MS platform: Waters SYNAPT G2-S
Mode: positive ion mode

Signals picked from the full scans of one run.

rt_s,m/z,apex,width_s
55,166.097,5.2e3,3
55,261.145,3.7e3,9
55,398.068,3.0e3,4
55,119.016,2.5e3,4
55,143.034,2.1e3,5
55,185.092,1.6e3,5
55,162.023,1.6e3,4
55,223.020,1.4e3,4
55,134.081,1.4e3,6
55,156.981,1.3e3,4
55,260.057,1.3e3,4
55,356.097,1.3e3,3
55,227.139,1.3e3,6
55,329.144,1.2e3,7
55,279.093,9.8e2,48
55,226.107,6.7e2,6
55,232.063,4.1e2,8
56,229.118,5.5e3,5
56,187.108,3.2e3,4
56,191.037,3.0e3,4
56,208.063,2.5e3,6
56,269.110,2.4e3,5
56,169.098,2.4e3,5
56,113.024,2.3e3,3
56,124.076,2.1e3,4
56,256.092,1.9e3,4
56,183.113,1.8e3,4
56,176.092,1.6e3,4
56,145.050,1.3e3,5
56,107.060,1.2e3,6
56,108.045,9.8e2,4
56,230.046,9.7e2,7
56,141.102,8.4e2,3
56,274.106,4.7e2,8
56,224.103,4.5e2,15
56,247.129,4.5e2,6
56,394.170,4.3e2,5
57,163.062,3.8e3,3
57,221.092,2.8e3,3
57,253.075,2.2e3,3
57,158.081,2.1e3,7
57,175.086,2.1e3,3
57,483.084,1.7e3,5
57,188.057,5.6e2,6
57,355.063,5.5e2,5
57,165.102,4.8e2,4
57,605.170,4.5e2,6
57,126.022,4.3e2,16
58,128.071,6.1e3,5
58,304.103,6.0e3,3
58,421.084,2.5e3,4
58,370.172,1.8e3,5
58,141.019,1.4e3,8
58,225.086,1.3e3,8
58,515.210,8.0e2,4
59,526.126,6.7e3,4
59,283.140,5.8e3,4
59,307.078,4.5e3,3
59,159.066,1.7e3,4
59,226.118,1.2e3,5
59,548.109,1.1e3,9
59,143.082,9.5e2,6
59,261.053,6.0e2,8
59,266.069,5.0e2,6
59,241.130,4.5e2,6
60,303.992,6.2e3,3
60,133.032,4.8e3,4
60,185.092,3.4e3,4
60,319.966,2.6e3,3
60,282.010,2.0e3,3
60,198.075,1.7e3,4
60,202.053,1.7e3,5
60,215.139,1.5e3,4
60,167.082,1.4e3,6
60,194.081,1.4e3,4
60,149.071,1.4e3,4
60,211.108,1.3e3,8
60,274.092,1.2e3,4
60,184.061,8.0e2,5
60,270.096,6.9e2,6
60,163.123,6.3e2,6
60,230.102,5.7e2,6
61,442.098,3.9e3,3
61,311.134,2.6e3,4
61,244.154,2.1e3,3
61,210.076,1.2e3,6
61,180.087,8.3e2,6
61,313.053,7.4e2,3
61,142.939,4.3e2,15
62,130.086,3.8e3,5
62,172.097,3.7e3,4
62,126.091,2.5e3,6
62,154.087,2.3e3,4
62,225.123,2.0e3,4
62,185.042,2.0e3,5
62,311.122,1.8e3,4
62,270.108,1.7e3,11
62,298.091,1.7e3,4
62,240.086,9.2e2,7
62,179.118,7.2e2,3
62,119.035,7.1e2,4
62,128.107,7.0e2,7
62,279.134,4.7e2,8
63,151.061,3.8e3,3
63,260.022,3.6e3,3
63,146.060,2.8e3,4
63,237.087,2.0e3,4
63,340.062,1.8e3,4
63,142.123,1.5e3,4
63,180.065,1.1e3,11
63,170.093,1.0e3,8
63,107.050,9.5e2,5
63,332.077,8.4e2,9
63,158.913,8.4e2,6
63,314.066,7.5e2,6
63,492.253,7.2e2,11
63,402.144,6.8e2,4
63,298.974,6.8e2,4
63,488.198,4.5e2,7
63,272.122,4.1e2,7
64,245.161,7.0e3,5
64,348.069,4.5e3,5
64,262.017,2.8e3,6
64,186.076,2.5e3,6
64,134.028,2.1e3,6
64,287.073,1.7e3,5
64,229.032,1.5e3,5
64,328.093,1.5e3,6
64,176.037,1.4e3,5
64,215.103,1.2e3,5
64,172.037,1.1e3,4
64,267.094,8.6e2,5
64,508.733,8.6e2,5
64,272.113,8.0e2,4
64,303.047,5.3e2,6
65,108.045,3.6e3,5
65,262.074,2.6e3,4
65,174.055,2.6e3,6
65,616.257,2.5e3,7
65,144.066,1.5e3,6
65,216.068,7.8e2,5
65,260.112,4.7e2,18
65,188.073,4.4e2,8
67,196.097,6.7e3,4
67,158.081,4.7e3,4
67,110.060,3.0e3,6
67,132.102,2.3e3,5
67,422.196,1.4e3,4
67,152.071,1.3e3,6
67,259.129,8.6e2,6
67,110.035,6.4e2,8
67,269.087,6.2e2,6
67,288.106,4.4e2,15
68,114.066,6.5e3,5
68,127.039,5.0e3,5
68,195.077,3.7e3,3
68,230.114,2.9e3,3
68,261.097,2.3e3,7
68,343.161,1.5e3,4
69,271.140,4.8e3,7
69,210.075,1.4e3,4
69,208.099,1.4e3,4
69,125.071,9.8e2,7
69,330.083,8.7e2,5
69,401.108,8.5e2,3
69,143.082,8.4e2,4
69,255.096,8.2e2,3
69,514.081,7.6e2,7
69,146.081,5.3e2,7
69,159.076,5.2e2,3
70,145.050,4.8e3,7
70,359.037,4.1e3,4
70,233.113,3.5e3,4
70,187.108,2.3e3,4
70,100.076,2.0e3,18
70,126.055,1.9e3,7
70,176.038,1.3e3,4
70,167.032,1.2e3,4
70,198.124,9.9e2,8
70,382.074,9.9e2,6
70,164.035,9.8e2,10
70,243.072,9.4e2,4
70,224.129,4.1e2,7
70,295.166,4.0e2,7
71,157.097,7.9e3,3
71,226.155,7.8e3,3
71,199.108,6.8e3,3
71,175.108,5.8e3,3
71,148.040,5.6e3,4
71,209.129,3.4e3,3
71,193.100,3.1e3,4
71,115.087,3.0e3,4
71,255.074,2.5e3,3
71,258.134,2.3e3,7
71,294.154,1.6e3,13
71,230.139,1.3e3,8
71,212.053,1.0e3,6
71,182.067,7.6e2,8
71,179.082,7.4e2,3
71,176.074,6.6e2,4
